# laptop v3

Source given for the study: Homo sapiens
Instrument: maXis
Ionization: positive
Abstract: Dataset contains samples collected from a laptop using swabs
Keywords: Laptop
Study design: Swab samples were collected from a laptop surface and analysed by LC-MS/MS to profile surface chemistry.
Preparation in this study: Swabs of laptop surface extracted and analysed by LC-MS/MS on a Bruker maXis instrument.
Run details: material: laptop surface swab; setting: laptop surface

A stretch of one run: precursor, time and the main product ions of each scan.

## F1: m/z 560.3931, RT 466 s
{"peaks": [[87.0915,19],[146.1136,21],[188.1140,18],[190.1183,19],[191.0984,23],[236.1241,36],[250.1403,18],[307.1908,20],[388.2469,22],[389.2635,21],[448.2631,67],[475.3290,23],[491.3745,21],[500.3757,24],[503.3252,19],[557.3975,29],[558.3859,18],[560.3890,100]]}

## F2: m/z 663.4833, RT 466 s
{"peaks": [[125.0620,10],[192.0368,10],[197.9901,9],[319.2271,9],[333.1343,10],[343.2433,9],[349.2027,11],[351.2129,13],[365.1514,9],[379.2156,9],[407.2330,10],[408.7423,11],[450.4290,10],[496.1573,9],[604.4285,23],[660.4545,30],[661.4724,39],[663.4756,100]]}

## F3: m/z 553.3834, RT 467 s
{"peaks": [[158.9646,1],[226.9514,1],[243.1270,1],[273.1724,1],[311.2678,1],[361.2635,1],[391.2731,1],[510.4858,1],[518.5095,1],[524.0754,1],[525.3370,1],[550.0370,1],[550.3900,2],[550.6308,1],[550.7084,3],[551.0505,1],[551.3882,4],[553.3837,100]]}

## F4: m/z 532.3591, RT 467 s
{"peaks": [[158.9596,1],[175.0723,2],[184.8935,1],[195.0938,2],[226.9500,2],[227.1221,2],[251.1257,3],[276.1564,2],[277.1453,2],[430.9366,1],[447.3118,1],[483.2869,1],[521.2433,2],[524.2984,1],[529.3954,2],[530.4346,2],[530.5317,2],[532.3581,100]]}

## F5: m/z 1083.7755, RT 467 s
{"peaks": [[139.0482,4],[226.9513,15],[227.9560,4],[235.1393,4],[289.0212,5],[305.1345,5],[320.8830,4],[380.1244,4],[393.2224,4],[485.3261,4],[542.0110,4],[595.1180,5],[677.5411,5],[815.4755,4],[1073.7090,6],[1080.8489,5],[1081.7600,8],[1083.7747,100]]}

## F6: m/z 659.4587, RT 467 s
{"peaks": [[149.9019,16],[172.0806,17],[217.1034,16],[223.1457,41],[256.1365,20],[307.2028,27],[335.2615,25],[354.2121,27],[359.2067,17],[381.2677,22],[417.2159,20],[417.2875,21],[443.3275,20],[465.3290,29],[599.4407,47],[656.4917,20],[657.4617,37],[659.4656,100]]}

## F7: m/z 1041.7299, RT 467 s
{"peaks": [[92.0709,9],[123.0401,7],[147.0429,8],[158.9639,13],[167.0678,7],[226.9490,10],[243.9679,7],[263.1295,8],[302.2273,7],[362.9218,10],[412.2675,7],[470.2965,7],[519.3432,8],[567.3493,7],[633.3601,7],[839.5432,7],[909.2402,7],[1041.7206,100]]}

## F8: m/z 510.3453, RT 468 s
{"peaks": [[67.9899,2],[107.0846,2],[135.0791,2],[175.1378,2],[184.1397,2],[227.1274,2],[265.8812,3],[301.2150,2],[404.3718,2],[437.2918,2],[451.3280,2],[467.3488,7],[468.3521,6],[469.3697,3],[473.1808,2],[507.3563,4],[508.3605,3],[510.3454,100]]}

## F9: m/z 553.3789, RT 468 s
{"peaks": [[217.1178,3],[233.1105,3],[381.2878,2],[483.3775,2],[484.3740,3],[487.9837,2],[488.3302,3],[489.3432,5],[495.3334,2],[510.3355,3],[537.7045,3],[550.3639,4],[550.4197,2],[550.7131,5],[551.0436,3],[551.3914,6],[551.7247,3],[553.3829,100]]}

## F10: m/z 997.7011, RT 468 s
{"peaks": [[124.0456,4],[221.8606,4],[240.1471,4],[320.8576,6],[341.0609,4],[353.1532,4],[413.2729,5],[469.4037,4],[473.3236,5],[500.8273,4],[517.3458,4],[532.3800,4],[606.4607,4],[617.4742,4],[716.4644,4],[968.4400,4],[995.6854,6],[997.7006,100]]}

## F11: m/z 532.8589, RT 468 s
{"peaks": [[111.0823,10],[207.1066,8],[216.9216,9],[221.8665,9],[225.1036,9],[232.0205,8],[235.0958,10],[243.1856,10],[277.1405,20],[284.8209,8],[366.2120,10],[463.2592,9],[490.3396,18],[495.2994,16],[496.2986,10],[530.3250,9],[530.4303,8],[532.8568,100]]}

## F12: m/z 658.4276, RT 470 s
{"peaks": [[145.0651,11],[203.0978,9],[228.1370,18],[246.1483,24],[247.1560,10],[274.1426,24],[292.1532,26],[293.1794,10],[310.1610,9],[314.1358,15],[374.1570,12],[486.2839,19],[487.2826,15],[538.3887,9],[546.2955,15],[598.4081,18],[599.4228,13],[658.4290,100]]}

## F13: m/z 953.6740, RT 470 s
{"peaks": [[233.1145,13],[321.1535,3],[323.2057,3],[333.2380,3],[336.2503,3],[433.2265,3],[484.3581,3],[489.3566,14],[490.3618,8],[491.3540,3],[527.3392,3],[533.4160,3],[557.3055,3],[697.3513,3],[732.4163,3],[950.6129,3],[951.6292,3],[953.6763,100]]}

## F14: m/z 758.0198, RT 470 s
{"peaks": [[184.0773,5],[205.1319,5],[249.1129,5],[313.1718,5],[365.1357,37],[366.1391,10],[391.2862,5],[499.3323,5],[620.5740,8],[678.6435,5],[687.4654,5],[689.4591,7],[754.5505,6],[754.6105,7],[755.4941,9],[755.5315,15],[756.2471,9],[758.0214,100]]}

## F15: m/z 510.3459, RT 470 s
{"peaks": [[111.0844,10],[129.9861,25],[137.0925,11],[195.1492,11],[203.1460,13],[224.1233,11],[235.1325,10],[254.1818,11],[260.8602,12],[349.8727,12],[401.2552,11],[401.2975,12],[435.3315,11],[443.0824,11],[467.3480,20],[468.3551,20],[507.3300,11],[510.3446,100]]}

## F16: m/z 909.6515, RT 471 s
{"peaks": [[123.1195,2],[130.0066,2],[158.9590,2],[208.1131,3],[226.9531,2],[307.2117,2],[483.3700,2],[489.3601,3],[515.3687,3],[572.3934,5],[611.3939,2],[613.4045,4],[615.4106,3],[631.4250,3],[651.9348,2],[905.1078,3],[906.6207,2],[909.6508,100]]}

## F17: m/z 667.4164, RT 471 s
{"peaks": [[147.0043,8],[177.0153,9],[240.2398,9],[309.1700,8],[311.3059,9],[353.2263,15],[354.2357,12],[369.2437,13],[509.8525,8],[599.4263,100],[600.4330,54],[601.4190,8],[601.4512,14],[621.4072,14],[622.4149,27],[664.4735,10],[664.4852,20],[665.4947,77]]}

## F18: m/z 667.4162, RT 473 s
{"peaks": [[132.9935,10],[192.1085,8],[203.0517,12],[353.2322,14],[359.2218,8],[366.1324,19],[368.0334,8],[463.4523,9],[599.4276,100],[600.4335,64],[601.4290,20],[602.4128,10],[621.4133,35],[622.4141,30],[663.4673,9],[664.4474,9],[664.4792,8],[665.4907,44]]}

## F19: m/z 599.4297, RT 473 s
{"peaks": [[161.1280,14],[203.0583,15],[225.1217,11],[249.1167,12],[275.1658,10],[315.1492,11],[317.1723,15],[325.0925,13],[327.1860,11],[345.1617,11],[345.2000,16],[347.2076,10],[425.3579,12],[487.3256,13],[528.9023,13],[551.7619,14],[597.4342,19],[599.4246,100]]}

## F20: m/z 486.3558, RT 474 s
{"peaks": [[131.0879,9],[148.0040,9],[154.0616,13],[154.9118,8],[155.0999,8],[174.1289,8],[200.1024,8],[208.0613,9],[233.1168,12],[262.1015,15],[269.1106,8],[340.7501,8],[374.2304,55],[375.2351,13],[455.2484,11],[483.3816,14],[484.3786,14],[486.3536,100]]}

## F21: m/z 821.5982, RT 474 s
{"peaks": [[90.9789,2],[119.0846,2],[146.9799,2],[147.1103,2],[163.0772,2],[191.0213,2],[331.2331,2],[437.2254,3],[507.3723,3],[510.3237,2],[545.4417,2],[561.4219,2],[637.4998,3],[787.5526,3],[818.5306,3],[819.5293,3],[819.5746,3],[821.5958,100]]}

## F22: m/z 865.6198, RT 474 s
{"peaks": [[122.0012,7],[153.0719,8],[184.0696,8],[184.9042,8],[226.9559,28],[344.2607,8],[365.1284,8],[371.1985,7],[399.2820,8],[441.3471,7],[613.4286,7],[678.8715,11],[724.3987,8],[729.5062,7],[770.4650,7],[863.4557,12],[863.5762,11],[865.6215,100]]}

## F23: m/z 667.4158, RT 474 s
{"peaks": [[112.1200,10],[141.0554,10],[227.1224,10],[317.1905,10],[323.1628,10],[328.1649,11],[342.1867,10],[353.2306,18],[413.2559,10],[417.2370,11],[511.0381,10],[560.3986,11],[599.4285,100],[600.4276,50],[621.4037,40],[664.4758,24],[664.5157,15],[665.4754,26]]}

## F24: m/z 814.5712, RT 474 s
{"peaks": [[233.1214,3],[347.9785,3],[357.2118,3],[368.2240,3],[484.8352,3],[521.3473,3],[557.3478,3],[572.3899,3],[591.8914,3],[607.2083,3],[645.4872,3],[743.5255,3],[756.7230,3],[810.5941,3],[811.5404,3],[811.5724,4],[812.5485,5],[814.5702,100]]}

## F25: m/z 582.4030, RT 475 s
{"peaks": [[133.1080,1],[135.0860,1],[226.9690,2],[233.1116,2],[236.1396,2],[261.1487,2],[422.8022,1],[455.3710,1],[457.3718,1],[516.3720,1],[517.3909,3],[570.5879,1],[574.7038,1],[579.3831,3],[579.8826,1],[580.3232,1],[580.4106,1],[582.4037,100]]}

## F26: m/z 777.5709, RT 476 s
{"peaks": [[66.9559,3],[151.1116,2],[226.9549,3],[241.1248,3],[251.1317,3],[252.1347,2],[260.1540,2],[266.8647,2],[317.1794,2],[409.2646,2],[485.2946,3],[510.3592,3],[635.7584,2],[708.4720,2],[730.5389,2],[773.5331,3],[775.5264,6],[777.5698,100]]}

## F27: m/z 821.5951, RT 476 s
{"peaks": [[112.9573,7],[126.1047,7],[129.0920,6],[189.2226,6],[212.9250,6],[226.9520,8],[257.2915,6],[305.1340,9],[335.2299,7],[368.1245,6],[419.2444,6],[563.3534,7],[647.4853,12],[818.5475,9],[819.3898,9],[819.4968,7],[819.5635,9],[821.5967,100]]}

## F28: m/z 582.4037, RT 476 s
{"peaks": [[233.1181,1],[252.8839,1],[261.1479,1],[445.3079,1],[467.2053,1],[515.3757,1],[523.4426,1],[535.2962,1],[539.7449,1],[569.4350,1],[569.5441,1],[575.1050,1],[578.1274,1],[579.3744,1],[579.4203,1],[580.4000,2],[580.4111,1],[582.4035,100]]}

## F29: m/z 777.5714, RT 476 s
{"peaks": [[175.1143,4],[209.1355,4],[392.6508,4],[413.2814,4],[418.2278,4],[503.3228,4],[520.3055,4],[575.3577,4],[677.4581,5],[720.4922,4],[735.4980,5],[756.0288,4],[773.5162,4],[774.0349,5],[774.5490,5],[774.6104,4],[775.5444,10],[777.5697,100]]}

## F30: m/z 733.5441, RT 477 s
{"peaks": [[158.9721,3],[195.0993,4],[235.1357,2],[244.1884,2],[267.1214,3],[271.1631,3],[291.1878,2],[305.1448,3],[401.2261,4],[448.8142,3],[533.2004,2],[572.3807,4],[595.3119,2],[729.4915,3],[731.4698,4],[731.5177,4],[731.7603,3],[733.5446,100]]}
